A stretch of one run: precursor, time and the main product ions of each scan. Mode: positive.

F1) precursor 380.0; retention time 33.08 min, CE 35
Vs over 60% at m/z 311.9.

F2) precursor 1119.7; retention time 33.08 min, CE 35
Vs over 60% at m/z 957.1.
S 25 to 60% at m/z 637.7 / 925.7 / 941.4 / 1101.4.
M 5 to 25% at m/z 631.4 / 794.5 / 795.5 / 819.5 / 893.2 / 911.4 / 917.5 / 920.5 / 937.7 / 957.8 / 1008.9 / 1026.3 / 1058.5 / 1061.3.
W up to 5% at m/z 583.5 / 959.7.

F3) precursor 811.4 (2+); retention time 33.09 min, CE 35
Vs over 60% at m/z 680.1 / 736.3 / 737.1.
M 5 to 25% at m/z 666.1 / 667.0 / 681.0 / 722.6 / 723.5 / 728.2 / 787.8 / 788.6 / 793.2 / 794.1 / 802.0 / 994.4 / 1065.5 / 1066.5 / 1164.6 / 1165.6 / 1221.6 / 1222.6.
W up to 5% at m/z 308.3 / 439.3 / 456.3 / 538.3 / 626.5 / 671.5 / 727.5 / 780.5 / 801.4 / 995.4 / 1067.5 / 1166.6 / 1223.6.

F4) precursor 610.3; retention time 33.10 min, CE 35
Vs over 60% at m/z 397.3 / 448.2.
S 25 to 60% at m/z 449.3.
M 5 to 25% at m/z 195.1 / 236.3 / 365.3 / 366.2 / 368.2 / 398.4 / 436.1 / 577.3 / 578.3.
W up to 5% at m/z 224.1 / 369.2 / 413.2 / 434.2 / 437.3 / 592.3.

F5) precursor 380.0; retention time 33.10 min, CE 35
Vs over 60% at m/z 311.9.

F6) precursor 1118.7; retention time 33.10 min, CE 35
Vs over 60% at m/z 956.4.
S 25 to 60% at m/z 776.5 / 823.7 / 897.8.
M 5 to 25% at m/z 499.4 / 535.3 / 697.6 / 703.3 / 705.3 / 778.4 / 793.6 / 794.5 / 813.4 / 832.4 / 902.5 / 998.7 / 1049.5 / 1100.7.

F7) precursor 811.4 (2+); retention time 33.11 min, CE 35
Vs over 60% at m/z 736.3 / 737.1.
S 25 to 60% at m/z 679.8 / 680.5 / 788.2.
M 5 to 25% at m/z 666.1 / 722.7 / 727.7 / 789.1 / 793.2 / 794.0 / 802.1 / 1065.5 / 1066.5 / 1164.6 / 1165.6 / 1166.6 / 1222.7.
W up to 5% at m/z 308.3 / 666.9 / 681.8 / 723.6 / 728.4 / 780.3 / 801.4 / 994.4 / 995.4 / 1067.6 / 1221.5.

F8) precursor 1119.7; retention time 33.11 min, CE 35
Vs over 60% at m/z 798.4 / 917.0 / 957.6.
S 25 to 60% at m/z 486.3 / 774.4 / 810.4 / 815.4 / 840.8 / 955.8 / 989.5 / 1011.9 / 1076.1 / 1085.3 / 1101.5.
M 5 to 25% at m/z 451.2 / 463.4 / 682.5 / 755.9 / 819.8 / 920.5 / 965.1 / 1026.3 / 1102.8.

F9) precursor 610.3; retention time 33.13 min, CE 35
Vs over 60% at m/z 397.2 / 448.2.
S 25 to 60% at m/z 398.2.
M 5 to 25% at m/z 195.1 / 236.1 / 365.2 / 368.1 / 436.1 / 449.3 / 577.3 / 578.3.
W up to 5% at m/z 174.2 / 192.2 / 224.2 / 366.3 / 369.2 / 413.2 / 434.1 / 437.2 / 591.2 / 592.3.

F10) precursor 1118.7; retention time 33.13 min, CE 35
Vs over 60% at m/z 910.9 / 956.6.
S 25 to 60% at m/z 559.2 / 612.4 / 793.3 / 794.6 / 803.5 / 859.3 / 887.5 / 1000.3 / 1101.1.
M 5 to 25% at m/z 487.7 / 705.7 / 867.7 / 955.2 / 1062.1 / 1091.8.

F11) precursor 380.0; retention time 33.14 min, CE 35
Vs over 60% at m/z 311.9.

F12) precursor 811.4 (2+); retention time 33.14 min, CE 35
Vs over 60% at m/z 736.6.
S 25 to 60% at m/z 680.1.
M 5 to 25% at m/z 666.1 / 680.9 / 722.4 / 723.0 / 737.5 / 787.9 / 788.6 / 793.2 / 801.8 / 1065.5 / 1164.5 / 1165.6 / 1221.6.
W up to 5% at m/z 666.9 / 727.6 / 794.1 / 994.4 / 995.5 / 1066.5 / 1166.6 / 1222.6.

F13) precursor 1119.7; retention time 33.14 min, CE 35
Vs over 60% at m/z 957.4 / 989.7.
S 25 to 60% at m/z 795.4 / 827.5 / 871.4 / 946.5 / 1091.0.
M 5 to 25% at m/z 588.3 / 682.5 / 706.2 / 917.5 / 956.1 / 965.3 / 1065.7 / 1092.9 / 1102.3.

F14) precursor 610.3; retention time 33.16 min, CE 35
Vs over 60% at m/z 397.2 / 448.2.
M 5 to 25% at m/z 195.1 / 236.1 / 365.2 / 368.2 / 398.2 / 436.1 / 449.2 / 577.3 / 578.3.
W up to 5% at m/z 174.2 / 224.3 / 366.2 / 369.3 / 434.2 / 437.3 / 591.2 / 592.2.

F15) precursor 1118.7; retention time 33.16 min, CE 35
Vs over 60% at m/z 671.4 / 793.2 / 794.4 / 901.3 / 920.7 / 956.5 / 1061.0.
S 25 to 60% at m/z 534.4 / 650.3 / 660.9 / 668.6 / 682.4 / 705.5 / 776.0 / 1100.9.
M 5 to 25% at m/z 776.6 / 1005.0.

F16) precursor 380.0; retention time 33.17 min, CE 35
Vs over 60% at m/z 311.9.

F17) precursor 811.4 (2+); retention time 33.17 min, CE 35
Vs over 60% at m/z 736.6.
S 25 to 60% at m/z 679.8 / 680.5.
M 5 to 25% at m/z 666.1 / 722.7 / 737.5 / 788.2 / 793.1 / 794.1 / 801.8 / 1065.5 / 1164.5 / 1165.6 / 1221.6.
W up to 5% at m/z 308.2 / 456.3 / 667.0 / 723.5 / 727.4 / 728.2 / 780.2 / 789.0 / 994.3 / 995.4 / 1066.5 / 1166.5 / 1222.6.

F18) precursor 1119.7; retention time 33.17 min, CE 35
Vs over 60% at m/z 940.3.
S 25 to 60% at m/z 657.2 / 702.9 / 838.5 / 1003.0.
M 5 to 25% at m/z 621.4 / 779.3 / 795.4 / 850.5 / 894.2 / 955.1 / 955.8 / 957.4 / 1093.0.
W up to 5% at m/z 1103.7.

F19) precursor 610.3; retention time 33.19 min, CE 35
Vs over 60% at m/z 397.3 / 448.2.
S 25 to 60% at m/z 398.3 / 449.3.
M 5 to 25% at m/z 195.1 / 236.1 / 365.2 / 368.2 / 436.1 / 577.3 / 578.4.
W up to 5% at m/z 174.2 / 224.2 / 348.4 / 366.3 / 369.3 / 413.4 / 434.2 / 437.2 / 592.3.

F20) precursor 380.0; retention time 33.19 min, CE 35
Vs over 60% at m/z 312.0.

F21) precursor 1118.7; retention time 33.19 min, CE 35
Vs over 60% at m/z 956.3 / 1100.7.
S 25 to 60% at m/z 370.0 / 728.3 / 850.1.
M 5 to 25% at m/z 679.7 / 682.2 / 750.7 / 759.2 / 776.3 / 792.8 / 806.0.
W up to 5% at m/z 796.4 / 860.8.

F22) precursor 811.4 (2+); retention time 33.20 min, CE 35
Vs over 60% at m/z 736.6.
S 25 to 60% at m/z 680.1.
M 5 to 25% at m/z 665.8 / 666.5 / 681.0 / 722.6 / 737.4 / 788.1 / 793.2 / 794.0 / 1065.5 / 1066.5 / 1164.5 / 1165.5 / 1221.5 / 1222.6.
W up to 5% at m/z 308.2 / 723.4 / 727.8 / 728.5 / 789.0 / 801.8 / 994.4 / 995.5 / 1166.6.

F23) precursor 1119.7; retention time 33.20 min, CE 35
Vs over 60% at m/z 518.8 / 777.7 / 828.5 / 901.3 / 1091.7.
S 25 to 60% at m/z 476.5 / 690.4 / 793.6 / 834.4 / 836.1 / 908.2 / 943.4 / 956.6 / 972.1 / 989.5 / 1055.1 / 1061.8 / 1073.1.
M 5 to 25% at m/z 778.6 / 837.8 / 885.4.

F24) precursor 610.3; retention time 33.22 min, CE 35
Vs over 60% at m/z 397.3 / 448.2.
S 25 to 60% at m/z 398.2 / 449.3.
M 5 to 25% at m/z 195.1 / 236.2 / 365.3 / 366.3 / 368.2 / 436.2 / 577.3 / 578.3.
W up to 5% at m/z 174.2 / 196.2 / 369.3 / 434.1 / 437.3 / 591.6 / 592.3.

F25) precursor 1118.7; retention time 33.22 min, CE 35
Vs over 60% at m/z 794.3 / 956.1.
S 25 to 60% at m/z 403.0 / 615.3 / 680.3 / 793.5 / 1005.5.
M 5 to 25% at m/z 649.5 / 671.7 / 745.4 / 776.5 / 834.3 / 954.6 / 1064.5 / 1101.2.

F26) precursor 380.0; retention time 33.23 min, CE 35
Vs over 60% at m/z 311.9.

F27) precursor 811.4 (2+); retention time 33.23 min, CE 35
Vs over 60% at m/z 736.6.
S 25 to 60% at m/z 680.5.
M 5 to 25% at m/z 666.1 / 679.8 / 722.7 / 737.4 / 788.2 / 794.0 / 1065.5 / 1164.6 / 1165.6 / 1221.6.
W up to 5% at m/z 308.2 / 723.5 / 728.1 / 789.1 / 793.2 / 801.7 / 994.5 / 995.4 / 1066.5 / 1166.6 / 1222.6.

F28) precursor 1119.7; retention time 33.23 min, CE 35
Vs over 60% at m/z 916.9 / 935.3 / 1064.8 / 1065.6.
S 25 to 60% at m/z 885.2 / 917.6 / 936.3 / 957.6 / 988.4 / 1009.6 / 1089.5.
M 5 to 25% at m/z 575.5 / 789.2 / 920.4 / 949.0 / 1091.5.

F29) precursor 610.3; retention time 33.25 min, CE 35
Vs over 60% at m/z 397.2 / 448.2.
S 25 to 60% at m/z 398.2.
M 5 to 25% at m/z 195.1 / 236.2 / 365.2 / 368.1 / 436.2 / 449.2 / 577.3 / 578.3.
W up to 5% at m/z 174.1 / 224.1 / 336.3 / 366.2 / 369.3 / 434.3 / 437.2 / 591.3 / 592.4.

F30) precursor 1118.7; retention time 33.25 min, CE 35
Vs over 60% at m/z 956.2.
S 25 to 60% at m/z 867.2.
M 5 to 25% at m/z 502.4 / 667.1 / 792.8 / 829.2 / 849.4 / 1064.3 / 1074.2.

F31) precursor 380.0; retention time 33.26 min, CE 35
Vs over 60% at m/z 311.9.

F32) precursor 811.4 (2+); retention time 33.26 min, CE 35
Vs over 60% at m/z 736.7.
S 25 to 60% at m/z 680.1.
M 5 to 25% at m/z 666.2 / 681.0 / 722.7 / 737.5 / 788.3 / 793.1 / 801.9 / 1065.5 / 1164.6 / 1165.6 / 1221.7.
W up to 5% at m/z 308.1 / 439.2 / 667.1 / 723.5 / 727.6 / 728.5 / 789.0 / 794.1 / 994.5 / 1066.5 / 1166.7 / 1222.7.

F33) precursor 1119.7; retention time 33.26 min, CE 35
Vs over 60% at m/z 1030.4.
S 25 to 60% at m/z 461.1 / 836.9 / 887.4 / 919.5 / 956.4 / 989.6 / 1003.7 / 1010.2.
M 5 to 25% at m/z 518.9 / 810.6 / 855.5 / 917.6 / 921.3 / 1027.4 / 1061.8 / 1084.0 / 1092.7.

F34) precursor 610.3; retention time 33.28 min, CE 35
Vs over 60% at m/z 397.3 / 448.3.
S 25 to 60% at m/z 398.2 / 449.3.
M 5 to 25% at m/z 195.1 / 236.2 / 365.3 / 366.2 / 368.2 / 436.2 / 577.3 / 578.4.
W up to 5% at m/z 174.1 / 224.2 / 434.2 / 437.2 / 591.4 / 592.3.

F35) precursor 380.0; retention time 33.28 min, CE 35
Vs over 60% at m/z 311.9.

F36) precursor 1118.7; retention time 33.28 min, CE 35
Vs over 60% at m/z 840.0 / 1078.4.
S 25 to 60% at m/z 409.4 / 776.6 / 863.6 / 956.4.
M 5 to 25% at m/z 340.1 / 497.3 / 622.7 / 665.6 / 783.7 / 833.7 / 938.5.

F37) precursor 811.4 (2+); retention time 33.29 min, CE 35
Vs over 60% at m/z 680.1 / 736.4 / 737.0.
S 25 to 60% at m/z 788.1.
M 5 to 25% at m/z 666.1 / 680.9 / 722.6 / 728.1 / 789.0 / 793.2 / 794.1 / 801.8 / 1065.5 / 1066.5 / 1164.5 / 1165.5 / 1166.5 / 1221.5 / 1222.6.
W up to 5% at m/z 308.2 / 439.2 / 456.2 / 538.2 / 555.3 / 609.4 / 667.0 / 723.5 / 738.0 / 802.5 / 994.5 / 995.5 / 1136.9 / 1223.5.

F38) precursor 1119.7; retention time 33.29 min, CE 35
Vs over 60% at m/z 973.3.
S 25 to 60% at m/z 769.0.
M 5 to 25% at m/z 387.4 / 494.4 / 547.2 / 776.8 / 795.6 / 956.5 / 962.7 / 989.7 / 1092.0.
W up to 5% at m/z 794.5.

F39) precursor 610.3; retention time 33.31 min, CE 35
Vs over 60% at m/z 397.2 / 448.2.
S 25 to 60% at m/z 398.3.
M 5 to 25% at m/z 195.1 / 236.1 / 365.2 / 368.1 / 436.1 / 449.2 / 577.3 / 578.3.
W up to 5% at m/z 174.1 / 224.3 / 348.3 / 366.3 / 369.3 / 380.3 / 437.2 / 591.3 / 592.2.

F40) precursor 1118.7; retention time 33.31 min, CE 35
Vs over 60% at m/z 793.8.
S 25 to 60% at m/z 794.8 / 818.6 / 881.9 / 938.9.
M 5 to 25% at m/z 445.4 / 609.1 / 633.3 / 883.5 / 891.7 / 956.5 / 1100.5.

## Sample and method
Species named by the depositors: Brassica oleracea var. capitata
Instrument: LTQ-FT (Thermo Fisher Scientific)
This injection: treatment: 0t compost; cultivar: YR Seisyun; tissue: leaf; organism: Brassica oleracea var. capitata
Dataset: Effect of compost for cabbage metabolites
